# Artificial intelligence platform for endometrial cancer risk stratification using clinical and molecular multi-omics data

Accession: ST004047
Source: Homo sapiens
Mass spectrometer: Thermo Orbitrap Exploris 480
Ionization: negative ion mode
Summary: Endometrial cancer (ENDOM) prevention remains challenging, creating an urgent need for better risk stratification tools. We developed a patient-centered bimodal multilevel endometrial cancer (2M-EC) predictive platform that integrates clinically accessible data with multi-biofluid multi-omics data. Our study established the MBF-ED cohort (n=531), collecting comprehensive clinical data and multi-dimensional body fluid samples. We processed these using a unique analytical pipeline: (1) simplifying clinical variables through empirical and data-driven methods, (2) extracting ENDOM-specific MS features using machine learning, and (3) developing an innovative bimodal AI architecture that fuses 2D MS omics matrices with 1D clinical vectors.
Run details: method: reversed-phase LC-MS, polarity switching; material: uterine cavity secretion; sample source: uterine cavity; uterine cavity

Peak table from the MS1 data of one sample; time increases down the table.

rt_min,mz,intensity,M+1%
6.79,353.233,1.4e6,29
6.79,373.010,5.3e5,-
6.80,103.040,1.0e6,-
6.80,191.108,7.3e5,-
6.80,627.375,6.8e5,46
6.80,252.114,6.5e5,-
6.80,225.059,6.4e5,24
6.81,225.025,4.5e6,-
6.81,240.059,2.2e6,10
6.81,241.056,2.1e6,-
6.81,311.666,1.8e6,35
6.81,253.111,6.2e5,-
6.81,246.905,6.0e5,-
6.81,244.908,5.9e5,-
6.81,469.227,5.6e5,-
6.81,397.205,4.9e5,-
6.81,233.103,4.7e5,-
6.82,427.216,3.1e6,25
6.82,497.276,2.7e6,27
6.82,499.292,1.2e6,30
6.82,624.339,6.0e5,-
6.82,177.092,5.8e5,-
6.83,230.062,2.1e6,27
6.83,244.138,1.1e6,16
6.83,446.291,9.3e5,24
6.83,377.233,6.5e5,27
6.84,371.190,1.1e6,24
6.84,337.142,1.0e6,18
6.84,478.198,9.6e5,30
6.84,220.941,8.7e5,-
6.84,326.141,8.5e5,-
6.84,567.317,8.4e5,-
6.84,222.938,5.3e5,-
6.86,252.073,4.3e6,10
6.86,597.235,2.6e6,37
6.86,280.061,8.3e5,-
6.86,325.202,6.2e5,-
6.87,213.150,7.1e5,-
6.88,496.304,3.8e6,27
6.88,269.137,1.1e6,-
